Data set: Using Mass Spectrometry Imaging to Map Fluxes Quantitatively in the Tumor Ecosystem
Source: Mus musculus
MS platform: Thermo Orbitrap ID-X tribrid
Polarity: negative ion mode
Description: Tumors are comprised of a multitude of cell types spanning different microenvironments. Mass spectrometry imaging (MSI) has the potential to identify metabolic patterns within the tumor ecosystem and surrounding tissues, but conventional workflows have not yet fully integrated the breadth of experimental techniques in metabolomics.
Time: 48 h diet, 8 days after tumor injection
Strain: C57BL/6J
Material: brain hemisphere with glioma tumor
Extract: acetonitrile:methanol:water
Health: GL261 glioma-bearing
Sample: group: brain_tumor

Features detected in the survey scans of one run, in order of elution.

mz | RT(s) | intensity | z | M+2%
202.079 | 30 | 1.3e4 | - | -
91.021 | 36 | 3.0e4 | - | -
93.001 | 36 | 2.6e4 | - | -
92.837 | 41 | 3.3e4 | - | -
311.295 | 41 | 3.2e4 | - | -
760.513 | 41 | 3.2e4 | - | -
404.761 | 41 | 3.0e4 | - | -
724.482 | 41 | 3.0e4 | - | -
735.478 | 41 | 2.9e4 | - | -
738.503 | 41 | 2.9e4 | - | -
792.551 | 41 | 2.9e4 | - | -
723.478 | 41 | 2.8e4 | - | -
853.592 | 41 | 2.7e4 | - | -
112.052 | 41 | 2.7e4 | - | -
737.492 | 41 | 2.4e4 | - | -
128.035 | 41 | 2.4e4 | - | -
243.197 | 43 | 3.9e4 | - | -
286.265 | 43 | 3.9e4 | - | -
308.267 | 43 | 3.7e4 | - | -
843.559 | 43 | 3.5e4 | 1 | 92
353.200 | 43 | 3.4e4 | - | -
847.570 | 43 | 3.3e4 | - | -
767.540 | 43 | 3.1e4 | - | -
297.243 | 43 | 3.1e4 | - | -
70.816 | 43 | 2.9e4 | - | -
301.325 | 43 | 2.7e4 | - | -
279.164 | 43 | 2.5e4 | - | -
74.991 | 43 | 2.2e4 | - | -
92.727 | 43 | 1.8e4 | - | -
70.312 | 43 | 1.7e4 | - | -
237.235 | 45 | 3.6e4 | - | -
235.229 | 45 | 3.5e4 | - | -
269.213 | 45 | 3.2e4 | - | -
154.063 | 45 | 3.0e4 | - | -
126.905 | 45 | 3.0e4 | - | -
73.294 | 45 | 2.6e4 | - | -
319.227 | 45 | 2.5e4 | - | -
251.202 | 45 | 2.3e4 | - | -
299.259 | 45 | 1.9e4 | - | -
73.295 | 45 | 1.8e4 | - | -
295.264 | 45 | 1.6e4 | - | -
249.186 | 45 | 1.5e4 | - | -
277.144 | 45 | 1.4e4 | - | -
134.047 | 45 | 1.2e4 | - | -
92.022 | 45 | 1.2e4 | - | -
88.040 | 45 | 1.1e4 | - | -
750.545 | 46 | 3.5e4 | - | -
866.553 | 46 | 3.1e4 | - | -
225.186 | 46 | 2.6e4 | - | -
229.181 | 46 | 2.5e4 | - | -
259.238 | 46 | 2.4e4 | - | -
241.181 | 46 | 2.3e4 | - | -
309.222 | 46 | 2.3e4 | - | -
237.150 | 46 | 2.1e4 | - | -
237.113 | 46 | 1.9e4 | - | -
167.144 | 46 | 1.8e4 | - | -
85.029 | 46 | 1.6e4 | - | -
255.160 | 46 | 1.5e4 | - | -
239.060 | 46 | 1.4e4 | - | -
183.139 | 48 | 3.9e4 | - | -
217.145 | 48 | 3.8e4 | - | -
213.150 | 48 | 3.5e4 | - | -
792.541 | 48 | 3.4e4 | - | -
197.155 | 48 | 3.2e4 | - | -
568.268 | 48 | 3.1e4 | - | -
215.165 | 48 | 3.0e4 | - | -
227.165 | 48 | 2.6e4 | - | -
871.588 | 48 | 2.5e4 | - | -
253.145 | 48 | 2.5e4 | - | -
832.608 | 48 | 2.3e4 | - | -
722.511 | 48 | 2.2e4 | - | -
425.306 | 48 | 2.2e4 | - | -
778.559 | 48 | 1.3e4 | - | -
413.196 | 48 | 1.2e4 | - | -
818.555 | 48 | 1.2e4 | - | -
202.079 | 48 | 3.4e3 | - | -
227.129 | 50 | 3.1e4 | - | -
823.581 | 50 | 2.8e4 | - | -
804.576 | 50 | 2.1e4 | - | -
165.092 | 50 | 2.0e4 | - | -
215.129 | 50 | 1.3e4 | - | -
177.092 | 51 | 3.2e4 | - | -
199.134 | 51 | 3.1e4 | - | -
459.202 | 51 | 2.3e4 | - | -
370.332 | 51 | 1.7e4 | - | -
211.134 | 51 | 1.7e4 | - | -
619.289 | 51 | 1.4e4 | - | -
164.080 | 51 | 1.0e4 | - | -
167.071 | 51 | 5.4e3 | - | -
245.139 | 51 | 5.2e3 | - | -
187.007 | 53 | 3.4e4 | - | -
188.075 | 53 | 3.0e4 | - | -
157.129 | 53 | 3.0e4 | - | -
112.052 | 53 | 2.6e4 | - | -
101.024 | 53 | 2.5e4 | - | -
153.092 | 53 | 2.3e4 | - | -
795.554 | 53 | 2.2e4 | - | -
85.029 | 53 | 2.1e4 | - | -
213.113 | 53 | 1.8e4 | - | -
279.124 | 53 | 1.7e4 | - | -
233.155 | 53 | 1.7e4 | - | -
167.108 | 53 | 1.7e4 | - | -
847.580 | 53 | 1.6e4 | - | -
223.028 | 53 | 1.5e4 | - | -
215.092 | 53 | 1.5e4 | - | -
870.588 | 53 | 1.5e4 | - | -
199.061 | 53 | 1.5e4 | - | -
155.071 | 53 | 1.5e4 | - | -
205.108 | 53 | 1.5e4 | - | -
92.034 | 53 | 1.2e4 | - | -
174.122 | 53 | 1.2e4 | - | -
154.087 | 53 | 1.1e4 | - | -
277.166 | 53 | 1.1e4 | - | -
231.124 | 53 | 1.1e4 | - | -
602.329 | 53 | 9.6e3 | - | -
243.124 | 53 | 9.0e3 | - | -
78.967 | 53 | 8.8e3 | - | -
127.113 | 53 | 8.6e3 | - | -
125.097 | 53 | 8.3e3 | - | -
846.591 | 53 | 7.1e3 | - | -
259.119 | 53 | 5.6e3 | - | -
127.076 | 55 | 3.1e4 | - | -
126.905 | 55 | 2.7e4 | - | -
83.025 | 55 | 2.0e4 | - | -
68.996 | 55 | 1.9e4 | - | -
196.025 | 55 | 1.6e4 | - | -
173.082 | 55 | 1.5e4 | - | -
241.108 | 55 | 1.1e4 | - | -
178.051 | 55 | 1.1e4 | - | -
193.087 | 55 | 9.7e3 | - | -
225.113 | 55 | 9.4e3 | - | -
77.970 | 55 | 8.7e3 | - | -
369.228 | 55 | 7.5e3 | - | -
228.161 | 56 | 3.6e4 | - | -
199.098 | 56 | 3.0e4 | - | -
93.035 | 56 | 2.9e4 | - | -
147.084 | 56 | 2.4e4 | - | -
191.128 | 56 | 1.9e4 | - | -
163.040 | 56 | 1.8e4 | - | -
527.288 | 56 | 1.7e4 | - | -
217.042 | 56 | 1.4e4 | - | -
175.063 | 56 | 1.3e4 | - | -
173.995 | 56 | 1.2e4 | - | -
211.098 | 56 | 1.0e4 | - | -
99.045 | 56 | 7.6e3 | - | -
212.166 | 56 | 6.7e3 | - | -
174.987 | 56 | 6.4e3 | - | -
102.056 | 56 | 5.6e3 | - | -
267.114 | 58 | 7.4e3 | - | -
508.328 | 58 | 7.3e3 | - | -
99.926 | 58 | 4.9e3 | - | -
79.957 | 58 | 4.4e3 | - | -
219.124 | 58 | 4.2e3 | - | -
91.030 | 58 | 3.9e3 | - | -
483.760 | 60 | 3.1e4 | 2 | -
582.341 | 60 | 2.7e4 | 1 | -
76.969 | 60 | 2.4e4 | - | -
500.279 | 60 | 2.2e4 | - | -
151.076 | 60 | 1.5e4 | - | -
468.238 | 60 | 1.3e4 | 1 | -
210.077 | 60 | 1.2e4 | - | -
604.326 | 60 | 1.2e4 | - | -
143.070 | 60 | 1.2e4 | - | -
130.931 | 60 | 1.1e4 | - | -
158.090 | 60 | 9.5e3 | - | -
436.283 | 60 | 9.4e3 | - | -
481.750 | 60 | 9.2e3 | - | -
587.367 | 60 | 8.3e3 | - | -
503.289 | 60 | 8.2e3 | - | -
113.061 | 60 | 7.5e3 | - | -
409.236 | 60 | 7.4e3 | - | -
139.076 | 60 | 6.7e3 | - | -
464.315 | 60 | 6.5e3 | - | -
481.304 | 60 | 6.4e3 | - | -
132.929 | 60 | 5.6e3 | - | -
580.326 | 60 | 5.6e3 | - | -
487.773 | 60 | 4.1e3 | - | -
502.285 | 60 | 3.9e3 | - | -
474.760 | 60 | 3.5e3 | - | -
559.335 | 61 | 3.8e4 | 1 | 17
185.082 | 61 | 3.4e4 | - | -
136.040 | 61 | 3.1e4 | - | -
169.087 | 61 | 2.8e4 | - | -
584.357 | 61 | 2.3e4 | - | -
480.310 | 61 | 1.9e4 | - | -
794.558 | 61 | 1.6e4 | - | -
171.012 | 61 | 1.2e4 | - | -
469.744 | 61 | 1.2e4 | 2 | -
135.045 | 61 | 1.2e4 | - | -
478.294 | 61 | 1.2e4 | - | -
568.364 | 61 | 1.1e4 | - | -
462.299 | 61 | 1.0e4 | - | -
569.369 | 61 | 9.9e3 | - | -
201.077 | 61 | 9.7e3 | - | -
836.538 | 61 | 9.4e3 | - | -
115.040 | 61 | 9.0e3 | - | -
202.109 | 61 | 8.7e3 | - | -
540.331 | 61 | 8.7e3 | - | -
123.902 | 61 | 8.1e3 | - | -
766.541 | 61 | 7.6e3 | - | -
566.359 | 61 | 7.2e3 | - | -
114.936 | 61 | 7.0e3 | - | -
181.087 | 61 | 6.7e3 | - | -
138.020 | 61 | 5.6e3 | - | -
455.289 | 61 | 5.3e3 | - | -
628.324 | 61 | 5.0e3 | - | -
162.982 | 61 | 4.4e3 | - | -
788.545 | 61 | 3.6e3 | - | -
237.125 | 63 | 2.3e4 | - | -
159.066 | 63 | 2.1e4 | - | -
161.082 | 63 | 2.0e4 | - | -
171.066 | 63 | 1.8e4 | - | -
101.061 | 63 | 1.4e4 | - | -
96.977 | 63 | 1.1e4 | - | -
227.093 | 63 | 1.1e4 | - | -
187.061 | 63 | 9.6e3 | - | -
245.103 | 63 | 9.3e3 | - | -
130.087 | 63 | 7.6e3 | - | -
213.077 | 63 | 6.2e3 | - | -
125.061 | 63 | 6.1e3 | - | -
102.019 | 63 | 4.9e3 | - | -
83.025 | 65 | 3.5e4 | - | -
87.045 | 65 | 2.9e4 | - | -
116.934 | 65 | 2.8e4 | - | -
78.959 | 65 | 2.7e4 | - | -
189.077 | 65 | 2.2e4 | - | -
125.900 | 65 | 2.1e4 | - | -
203.092 | 65 | 2.1e4 | - | -
217.108 | 65 | 2.1e4 | - | -
191.057 | 65 | 1.9e4 | - | -
87.009 | 65 | 1.9e4 | - | -
173.046 | 65 | 1.8e4 | - | -
125.899 | 65 | 1.6e4 | - | -
175.061 | 65 | 1.6e4 | - | -
73.030 | 65 | 1.3e4 | - | -
142.051 | 65 | 1.2e4 | - | -
231.087 | 65 | 1.2e4 | - | -
192.066 | 65 | 1.2e4 | - | -
125.024 | 65 | 1.1e4 | - | -
157.051 | 65 | 1.1e4 | - | -
145.051 | 65 | 1.0e4 | - | -
105.044 | 65 | 1.0e4 | - | -
229.108 | 65 | 9.9e3 | - | -
143.035 | 65 | 9.3e3 | - | -
233.103 | 65 | 8.9e3 | - | -
127.040 | 65 | 8.5e3 | - | -
75.009 | 65 | 8.4e3 | - | -
129.019 | 65 | 7.9e3 | - | -
98.025 | 65 | 6.6e3 | - | -
139.004 | 65 | 5.7e3 | - | -
161.046 | 65 | 5.6e3 | - | -
155.002 | 65 | 5.1e3 | - | -
113.024 | 65 | 4.7e3 | - | -
117.019 | 65 | 3.7e3 | - | -
89.024 | 66 | 2.9e4 | - | -
174.957 | 66 | 1.1e4 | - | -
169.098 | 66 | 9.3e3 | - | -
96.970 | 66 | 6.3e3 | - | -
212.835 | 66 | 5.9e3 | - | -
214.833 | 66 | 5.2e3 | - | -
168.025 | 66 | 5.2e3 | - | -
194.869 | 66 | 3.0e3 | - | -
190.052 | 68 | 3.1e4 | - | -
194.906 | 68 | 2.0e4 | - | -
94.039 | 68 | 1.1e4 | - | -
192.060 | 68 | 1.0e4 | - | -
189.056 | 68 | 5.5e3 | - | -
187.042 | 68 | 3.9e3 | - | -
129.039 | 68 | 2.3e3 | - | -
834.532 | 70 | 2.0e4 | - | -
746.516 | 70 | 6.3e3 | - | -
273.986 | 70 | 5.7e3 | - | -
143.916 | 70 | 4.4e3 | - | -
170.997 | 70 | 3.7e3 | - | -
132.049 | 70 | 3.7e3 | - | -
133.052 | 70 | 3.5e3 | - | -
762.510 | 70 | 3.3e3 | - | -
131.045 | 70 | 3.1e3 | - | -
155.947 | 70 | 2.4e3 | - | -
235.954 | 72 | 9.7e3 | - | -
92.037 | 72 | 9.3e3 | - | -
108.996 | 72 | 8.5e3 | - | -
121.041 | 72 | 7.4e3 | - | -
92.038 | 72 | 4.5e3 | - | -
836.528 | 72 | 3.7e3 | - | -
89.027 | 72 | 3.6e3 | - | -
134.895 | 72 | 2.8e3 | - | -
867.553 | 72 | 2.0e3 | - | -
95.980 | 74 | 2.1e4 | - | -
820.566 | 74 | 1.5e4 | 1 | -
91.030 | 74 | 1.4e4 | - | -
842.556 | 74 | 3.9e3 | - | -
837.543 | 74 | 2.5e3 | - | -
194.906 | 76 | 3.3e4 | - | -
96.977 | 76 | 1.6e4 | - | -
143.108 | 76 | 8.8e3 | - | -
88.040 | 76 | 6.5e3 | - | -
823.582 | 76 | 5.5e3 | 1 | -
843.561 | 76 | 3.7e3 | - | -
772.531 | 76 | 3.6e3 | 1 | -
748.530 | 76 | 2.8e3 | - | -
832.612 | 76 | 2.5e3 | - | -
749.526 | 76 | 2.5e3 | - | -
157.048 | 76 | 2.4e3 | - | -
158.054 | 76 | 2.1e3 | - | -
871.593 | 76 | 2.1e3 | - | -
791.545 | 78 | 6.4e3 | - | -
232.925 | 78 | 2.3e3 | - | -
768.542 | 78 | 2.2e3 | - | -
90.027 | 80 | 1.1e4 | - | -
75.006 | 80 | 3.4e3 | - | -
835.613 | 80 | 2.0e3 | - | -
750.547 | 81 | 2.7e3 | 1 | -
118.927 | 81 | 1.9e3 | - | -
108.996 | 83 | 3.0e4 | - | -
195.906 | 83 | 4.7e3 | - | -
272.883 | 83 | 4.4e3 | - | -
842.558 | 83 | 3.9e3 | - | -
71.014 | 83 | 3.3e3 | - | -
747.518 | 83 | 3.2e3 | - | -
129.019 | 85 | 2.7e4 | 1 | -
93.001 | 85 | 9.0e3 | - | -
79.030 | 85 | 6.2e3 | - | -
823.583 | 85 | 4.7e3 | - | -
804.579 | 85 | 2.7e3 | - | -
115.040 | 85 | 2.1e3 | - | -
91.021 | 87 | 1.2e4 | - | -
93.009 | 87 | 1.9e3 | - | -
109.041 | 89 | 5.3e3 | - | -
95.980 | 91 | 2.2e4 | - | -
99.926 | 91 | 1.8e4 | - | -
75.962 | 91 | 1.1e4 | - | -
79.030 | 91 | 1.0e4 | - | -
117.928 | 91 | 8.0e3 | - | -
101.024 | 91 | 5.5e3 | - | -
71.014 | 91 | 5.2e3 | - | -
146.908 | 91 | 4.2e3 | - | -
845.568 | 91 | 2.4e3 | - | -
185.082 | 91 | 2.4e3 | - | -
77.013 | 91 | 2.4e3 | - | -
255.228 | 91 | 2.1e3 | - | -
121.040 | 93 | 2.3e4 | - | -
93.001 | 93 | 2.1e4 | - | -
100.933 | 93 | 7.9e3 | - | -
172.958 | 93 | 6.0e3 | - | -
101.061 | 93 | 5.8e3 | - | -
93.019 | 93 | 4.2e3 | - | -
94.039 | 95 | 6.8e3 | - | -
74.991 | 95 | 2.6e3 | - | -
885.554 | 95 | 2.0e3 | - | -
116.927 | 97 | 3.0e4 | - | -
794.558 | 97 | 6.9e3 | - | -
130.944 | 97 | 5.5e3 | - | -
118.927 | 97 | 3.7e3 | - | -
791.595 | 97 | 3.3e3 | - | -
87.003 | 97 | 2.5e3 | - | -
820.574 | 99 | 1.5e4 | - | -
99.925 | 99 | 8.5e3 | - | -
524.278 | 99 | 4.3e3 | 1 | -
100.926 | 99 | 4.1e3 | - | -
112.050 | 99 | 3.8e3 | - | -
848.604 | 99 | 2.9e3 | - | -
775.551 | 99 | 2.6e3 | - | -
160.044 | 99 | 2.3e3 | - | -
836.539 | 99 | 2.0e3 | - | -
831.606 | 99 | 1.9e3 | - | -
112.051 | 100 | 2.6e4 | 1 | -
114.936 | 100 | 6.9e3 | - | -
123.902 | 100 | 4.7e3 | - | -
143.108 | 100 | 3.6e3 | - | -
145.014 | 100 | 3.0e3 | - | -
95.025 | 100 | 2.9e3 | - | -
125.900 | 100 | 2.8e3 | - | -
747.520 | 100 | 2.4e3 | - | -
297.153 | 100 | 1.9e3 | - | -
83.025 | 104 | 3.9e4 | - | -
166.052 | 104 | 5.3e3 | - | -
105.936 | 104 | 3.1e3 | - | -
566.360 | 104 | 2.0e3 | - | -
563.348 | 104 | 2.0e3 | - | -
117.928 | 106 | 2.9e4 | - | -
556.325 | 106 | 1.7e4 | 1 | 19
114.934 | 106 | 1.1e4 | - | -
480.310 | 106 | 9.0e3 | 1 | -
198.954 | 106 | 6.7e3 | - | -
192.061 | 106 | 6.6e3 | - | -
134.047 | 106 | 6.4e3 | - | -
88.040 | 106 | 6.0e3 | - | -
118.927 | 106 | 5.8e3 | - | -
159.066 | 106 | 5.3e3 | - | -
100.926 | 106 | 4.8e3 | - | -
325.184 | 106 | 4.4e3 | - | -
276.932 | 106 | 4.3e3 | - | -
129.055 | 106 | 4.0e3 | - | -
171.066 | 106 | 3.8e3 | - | -
87.004 | 106 | 3.4e3 | - | -
500.278 | 106 | 3.4e3 | 1 | -
68.996 | 106 | 3.3e3 | - | -
478.293 | 106 | 3.1e3 | - | -
436.283 | 106 | 3.0e3 | - | -
